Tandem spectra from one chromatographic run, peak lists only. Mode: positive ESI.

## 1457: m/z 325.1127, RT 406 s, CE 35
112.1093 <11> | 113.1286 <12> | 127.0787 <75> | 130.1191 <21> | 145.0565 <134> | 147.1591 <61> | 162.9720 <254> | 212.2085 <38> | 235.0385 <11> | 253.0985 <25> | 268.1416 <999> | 269.2550 <244> | 270.9436 <147> | 281.9600 <18> | 289.0534 <225> | 307.0982 <49>

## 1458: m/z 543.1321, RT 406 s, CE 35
363.1532 <22> | 381.0399 <999>

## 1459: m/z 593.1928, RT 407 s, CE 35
226.1938 <84> | 231.1821 <71> | 255.2263 <79> | 265.2289 <108> | 268.9632 <117> | 273.3204 <69> | 284.9062 <999> | 292.7285 <62> | 309.0938 <320> | 311.2372 <283> | 329.0204 <236> | 379.0163 <91> | 381.2337 <915> | 386.9875 <67> | 389.9951 <67> | 404.9077 <241> | 413.1840 <101> | 422.8988 <259> | 436.2289 <85> | 437.0322 <84> | 440.6838 <670> | 442.9700 <408> | 447.2334 <952> | 460.9545 <838> | 481.2962 <60> | 500.3387 <62> | 534.0307 <139> | 574.7997 <372>

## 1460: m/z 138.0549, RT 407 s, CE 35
88.0099 <122> | 92.0048 <268> | 94.0600 <451> | 120.2171 <999>

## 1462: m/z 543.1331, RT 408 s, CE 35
362.9753 <14> | 381.0770 <999>

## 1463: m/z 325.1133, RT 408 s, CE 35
97.0726 <16> | 109.0930 <17> | 127.1058 <64> | 130.0510 <36> | 145.0753 <140> | 147.0812 <110> | 162.9956 <264> | 212.1952 <29> | 247.0563 <17> | 253.0120 <29> | 259.1737 <22> | 268.1828 <999> | 269.3230 <203> | 271.0605 <157> | 282.1506 <17> | 288.2614 <25> | 288.8662 <227> | 307.0835 <107>

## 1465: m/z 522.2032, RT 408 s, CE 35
163.0684 <41> | 180.1602 <42> | 258.8326 <11> | 271.0904 <22> | 288.1531 <14> | 288.8477 <27> | 306.9438 <19> | 324.9222 <999> | 342.6669 <939> | 360.1343 <12> | 450.2911 <21> | 451.0982 <20> | 486.5038 <308> | 487.1835 <23> | 503.9355 <140> | 504.7930 <472>

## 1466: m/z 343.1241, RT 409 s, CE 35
140.8589 <138> | 145.0766 <78> | 152.0148 <119> | 180.1744 <157> | 180.9551 <99> | 214.2233 <85> | 215.0482 <123> | 221.9864 <430> | 224.2179 <126> | 237.8777 <168> | 243.2696 <77> | 245.2524 <333> | 252.8040 <234> | 253.9617 <120> | 256.3071 <126> | 262.2297 <161> | 274.0714 <188> | 275.1188 <453> | 279.1221 <172> | 280.1315 <180> | 283.0133 <132> | 300.2844 <123> | 301.9036 <240> | 306.8177 <113> | 325.2186 <999> | 326.2221 <116> | 327.0007 <258> | 334.0333 <80>

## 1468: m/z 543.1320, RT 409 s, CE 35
363.1460 <16> | 381.0337 <999>

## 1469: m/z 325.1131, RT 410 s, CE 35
97.0277 <13> | 109.0782 <10> | 127.1283 <49> | 130.0974 <33> | 145.1104 <87> | 147.0517 <115> | 162.9366 <167> | 212.1391 <28> | 213.1274 <14> | 252.9028 <20> | 258.9760 <19> | 268.1487 <999> | 269.1722 <248> | 270.9822 <97> | 282.0847 <15> | 288.8451 <211> | 307.0631 <130>

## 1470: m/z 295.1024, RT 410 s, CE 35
97.1359 <23> | 114.9391 <11> | 126.9684 <16> | 145.0896 <24> | 154.1273 <123> | 163.0553 <21> | 166.0856 <105> | 222.9389 <11> | 240.8721 <34> | 249.2082 <418> | 250.1297 <44> | 258.8760 <112> | 267.0249 <13> | 277.2048 <999> | 286.2130 <12>

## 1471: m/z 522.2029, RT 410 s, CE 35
163.0137 <51> | 180.1393 <41> | 181.0985 <27> | 191.1001 <15> | 238.0802 <39> | 282.2548 <12> | 288.9838 <67> | 324.3354 <100> | 324.9992 <987> | 338.9632 <13> | 341.2701 <28> | 342.0773 <149> | 342.7629 <999> | 351.2185 <10> | 360.0311 <15> | 387.2054 <21> | 408.1363 <48> | 411.3918 <16> | 432.3126 <15> | 446.9714 <12> | 450.5003 <21> | 468.8984 <17> | 469.7954 <17> | 476.1335 <21> | 485.7616 <58> | 504.2977 <399> | 505.0214 <54>

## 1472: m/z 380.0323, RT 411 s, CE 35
311.9491 <999>

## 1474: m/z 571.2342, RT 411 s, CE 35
167.9820 <30> | 186.0742 <46> | 204.1084 <911> | 222.1113 <60> | 350.0692 <999> | 367.4338 <18> | 368.0856 <96> | 407.1036 <62> | 408.6761 <11> | 424.4514 <57> | 425.0520 <267> | 449.0263 <12> | 482.8644 <18> | 491.9534 <33> | 539.5681 <28> | 541.5486 <439> | 542.5026 <99> | 549.5587 <24> | 553.0742 <327> | 561.2814 <13> | 562.1746 <37>

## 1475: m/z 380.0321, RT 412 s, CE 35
311.9272 <999>

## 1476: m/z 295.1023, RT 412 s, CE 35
97.1338 <10> | 115.1271 <26> | 145.1911 <14> | 149.1183 <23> | 154.1705 <162> | 166.0080 <100> | 199.0488 <31> | 240.1622 <28> | 241.1891 <15> | 249.0432 <266> | 250.1514 <66> | 259.0511 <93> | 277.0881 <999> | 285.8644 <11>

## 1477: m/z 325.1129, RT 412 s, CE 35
97.1337 <119> | 127.1383 <39> | 130.1431 <23> | 145.0738 <41> | 147.1740 <59> | 155.1300 <12> | 162.9185 <102> | 209.1478 <23> | 212.2196 <30> | 213.0125 <66> | 227.0458 <133> | 229.2082 <13> | 247.0580 <12> | 253.0267 <31> | 258.8716 <30> | 268.1967 <999> | 269.2068 <411> | 271.0231 <93> | 282.1610 <19> | 288.7916 <260> | 307.0744 <778>

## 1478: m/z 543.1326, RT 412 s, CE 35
363.2581 <20> | 381.1049 <999> | 524.9409 <11>

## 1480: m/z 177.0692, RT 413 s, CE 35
88.0820 <11> | 95.0118 <19> | 107.1347 <21> | 109.1243 <34> | 112.1181 <149> | 113.0718 <173> | 114.0600 <192> | 119.0813 <10> | 129.0966 <176> | 130.0769 <80> | 131.0862 <443> | 133.1205 <18> | 140.9710 <462> | 141.8791 <10> | 145.1365 <105> | 147.0628 <21> | 149.0672 <145> | 153.8328 <33> | 157.1510 <35> | 159.1515 <999> | 160.0509 <33> | 168.1136 <86>

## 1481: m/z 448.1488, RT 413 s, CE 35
136.0726 <999> | 244.1857 <14> | 259.0021 <29> | 276.8888 <13> | 295.0269 <89> | 312.8208 <16> | 316.3640 <22> | 317.1541 <81> | 351.0157 <15> | 377.1342 <32> | 429.8875 <201>

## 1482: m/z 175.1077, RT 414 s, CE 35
112.0777 <999> | 115.0838 <32> | 129.0303 <738> | 139.1579 <11> | 139.8908 <20> | 157.1053 <266> | 158.1439 <34>

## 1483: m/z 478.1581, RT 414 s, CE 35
136.0678 <276> | 163.0486 <33> | 164.0192 <20> | 166.1019 <28> | 184.1180 <24> | 186.9442 <26> | 216.9701 <22> | 235.0845 <24> | 244.0865 <100> | 252.9751 <31> | 258.8380 <18> | 288.9859 <52> | 298.1263 <123> | 300.1858 <25> | 304.1938 <16> | 307.0327 <56> | 312.7729 <22> | 315.1570 <58> | 315.9904 <224> | 324.3413 <55> | 325.0359 <347> | 342.6615 <16> | 346.0176 <44> | 347.1296 <54> | 377.0165 <15> | 424.2578 <23> | 442.1176 <31> | 460.1681 <999>

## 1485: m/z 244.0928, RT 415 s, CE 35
112.1006 <999>

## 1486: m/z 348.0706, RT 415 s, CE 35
119.0213 <46> | 136.1144 <999> | 232.1247 <10>

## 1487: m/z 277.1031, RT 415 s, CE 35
130.1466 <152> | 148.0596 <999> | 214.0865 <16> | 259.1165 <30> | 260.1726 <57>

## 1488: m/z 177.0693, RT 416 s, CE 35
95.1086 <57> | 129.0188 <64> | 131.1178 <15> | 140.9727 <999> | 159.0671 <82> | 160.1458 <16>

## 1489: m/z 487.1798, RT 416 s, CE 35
244.0232 <999>

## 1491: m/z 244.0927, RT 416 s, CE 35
112.0714 <999>

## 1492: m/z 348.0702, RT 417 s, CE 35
119.0978 <45> | 136.0719 <999>

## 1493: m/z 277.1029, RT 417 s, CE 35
102.1423 <34> | 130.1465 <170> | 148.0826 <999> | 214.1083 <14> | 259.2213 <28> | 260.1846 <69>

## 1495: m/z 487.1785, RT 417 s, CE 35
244.0970 <999>

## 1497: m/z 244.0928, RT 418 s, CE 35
112.0912 <999>

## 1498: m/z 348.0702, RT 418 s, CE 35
119.1372 <45> | 136.0607 <999>

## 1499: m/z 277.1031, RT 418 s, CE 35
102.1173 <36> | 130.0557 <174> | 148.0742 <999> | 214.1232 <14> | 259.1245 <29> | 260.1983 <59>

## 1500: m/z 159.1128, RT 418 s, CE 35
69.9454 <63> | 84.0925 <19> | 87.0602 <58> | 89.0401 <39> | 109.1021 <44> | 115.1456 <126> | 117.0811 <107> | 127.1627 <190> | 129.9229 <50> | 131.1656 <320> | 141.0775 <999>

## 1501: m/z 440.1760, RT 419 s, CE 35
157.0734 <112> | 162.9838 <19> | 166.8220 <25> | 171.1930 <17> | 175.0288 <154> | 179.0072 <21> | 189.2236 <33> | 213.1130 <39> | 223.0682 <82> | 241.1324 <70> | 243.9515 <31> | 250.9905 <31> | 268.9873 <122> | 270.3251 <25> | 278.2458 <54> | 285.0906 <20> | 286.9716 <418> | 294.1975 <27> | 305.1257 <188> | 307.1880 <33> | 311.1804 <18> | 323.1405 <53> | 340.9357 <21> | 355.2466 <18> | 356.1218 <17> | 403.9678 <43> | 421.4559 <127> | 422.0670 <999>

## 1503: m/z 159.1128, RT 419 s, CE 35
80.0314 <18> | 86.0868 <19> | 95.1255 <84> | 98.0263 <41> | 101.9196 <11> | 113.0875 <137> | 114.1499 <24> | 114.9747 <76> | 116.1237 <850> | 117.1051 <58> | 123.1446 <27> | 124.1227 <15> | 127.0514 <111> | 141.1049 <999> | 142.1745 <198> | 147.0136 <53> | 150.0568 <104>

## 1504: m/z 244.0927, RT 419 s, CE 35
112.0523 <999>

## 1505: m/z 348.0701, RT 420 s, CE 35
119.1027 <52> | 136.0908 <999>

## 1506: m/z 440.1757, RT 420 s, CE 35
129.1519 <45> | 156.9003 <98> | 174.1924 <27> | 175.1245 <51> | 189.1121 <38> | 222.9662 <75> | 226.0900 <32> | 241.0770 <21> | 244.1654 <316> | 245.3109 <27> | 251.1021 <34> | 255.2387 <24> | 268.9247 <171> | 276.9763 <34> | 278.1140 <156> | 286.9830 <239> | 293.0338 <34> | 305.0056 <442> | 308.2509 <48> | 311.2548 <26> | 318.9108 <36> | 320.0759 <24> | 322.3766 <19> | 323.0773 <18> | 374.2387 <34> | 386.2461 <42> | 404.2912 <65> | 422.0981 <999>

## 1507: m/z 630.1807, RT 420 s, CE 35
219.0321 <176> | 245.2493 <520> | 270.1078 <202> | 288.2669 <179> | 292.1591 <306> | 304.0468 <252> | 306.1201 <497> | 308.1310 <172> | 308.9440 <164> | 310.1666 <350> | 324.0023 <674> | 361.9547 <177> | 363.8333 <581> | 383.1666 <314> | 385.3455 <410> | 392.1882 <217> | 434.6859 <191> | 439.2380 <212> | 464.4349 <304> | 466.4000 <212> | 468.0977 <750> | 484.1135 <265> | 532.2504 <361> | 593.2364 <176> | 611.7098 <575> | 612.5035 <999> | 613.2559 <473> | 614.2643 <740>

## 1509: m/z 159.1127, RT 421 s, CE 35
71.0688 <59> | 76.9691 <16> | 85.0547 <20> | 95.1085 <22> | 99.0760 <83> | 100.0403 <16> | 103.0845 <135> | 113.0343 <34> | 116.0236 <683> | 119.1064 <11> | 131.1185 <247> | 137.8412 <79> | 141.0307 <999> | 142.0504 <100>

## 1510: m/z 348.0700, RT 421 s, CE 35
119.0802 <52> | 136.1051 <999>

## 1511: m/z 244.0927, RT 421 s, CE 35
112.0358 <999>

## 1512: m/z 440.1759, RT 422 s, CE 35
157.0338 <81> | 175.0297 <54> | 180.2324 <20> | 196.1154 <33> | 223.1053 <42> | 226.0241 <78> | 244.1556 <356> | 251.1686 <44> | 261.9700 <59> | 264.0458 <18> | 269.1644 <23> | 278.1541 <194> | 286.9727 <273> | 293.0678 <30> | 305.0286 <366> | 307.2528 <32> | 308.1023 <18> | 308.9864 <26> | 311.0086 <90> | 319.2258 <22> | 322.8136 <106> | 350.2925 <66> | 352.2411 <61> | 365.1161 <22> | 368.3276 <25> | 386.1575 <74> | 404.3180 <58> | 422.1094 <999>

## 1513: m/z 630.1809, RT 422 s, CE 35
233.1245 <268> | 245.2220 <999> | 259.2642 <240> | 276.0694 <245> | 292.0023 <389> | 304.0143 <207> | 308.2337 <264> | 323.0226 <152> | 358.2010 <599> | 361.9207 <179> | 364.0778 <477> | 366.3713 <147> | 378.6653 <209> | 385.1411 <391> | 449.1502 <182> | 450.1187 <383> | 466.0197 <314> | 467.9464 <243> | 509.1367 <237> | 515.3141 <264> | 557.2584 <360> | 586.2912 <148> | 593.2344 <222> | 594.2363 <174> | 611.2697 <259> | 612.3511 <583> | 614.3115 <600> | 615.0109 <253>

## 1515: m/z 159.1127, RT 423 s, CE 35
71.0130 <52> | 71.9837 <25> | 75.0737 <11> | 98.0502 <11> | 103.1289 <104> | 115.0339 <64> | 116.0912 <625> | 117.0039 <68> | 118.0167 <23> | 127.0212 <58> | 130.0408 <17> | 130.9605 <194> | 141.1325 <999> | 142.1588 <61> | 150.1536 <32>

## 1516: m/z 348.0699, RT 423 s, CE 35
119.0615 <50> | 136.0424 <999>

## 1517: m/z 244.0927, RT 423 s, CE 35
112.0725 <999>

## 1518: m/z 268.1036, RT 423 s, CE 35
136.0938 <999>

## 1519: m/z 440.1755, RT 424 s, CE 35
130.1371 <44> | 157.1462 <63> | 163.0548 <35> | 172.0601 <20> | 174.9149 <20> | 196.2254 <78> | 208.2204 <43> | 213.0588 <27> | 214.0639 <50> | 223.0424 <33> | 225.9776 <146> | 241.0007 <29> | 244.1329 <691> | 260.2117 <28> | 262.0066 <61> | 269.1737 <62> | 276.8047 <31> | 278.0745 <107> | 286.8625 <227> | 294.1350 <46> | 305.0310 <195> | 311.0764 <114> | 320.0809 <25> | 322.1400 <39> | 386.0063 <84> | 403.4788 <22> | 404.2640 <89> | 422.1004 <999>

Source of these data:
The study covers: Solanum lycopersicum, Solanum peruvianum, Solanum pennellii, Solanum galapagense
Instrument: LTQ-FT (Thermo Fisher Scientific)
Sample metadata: organism: Solanum pimpinellifolium; tissue: fruit; cultivar: LA1589
Project: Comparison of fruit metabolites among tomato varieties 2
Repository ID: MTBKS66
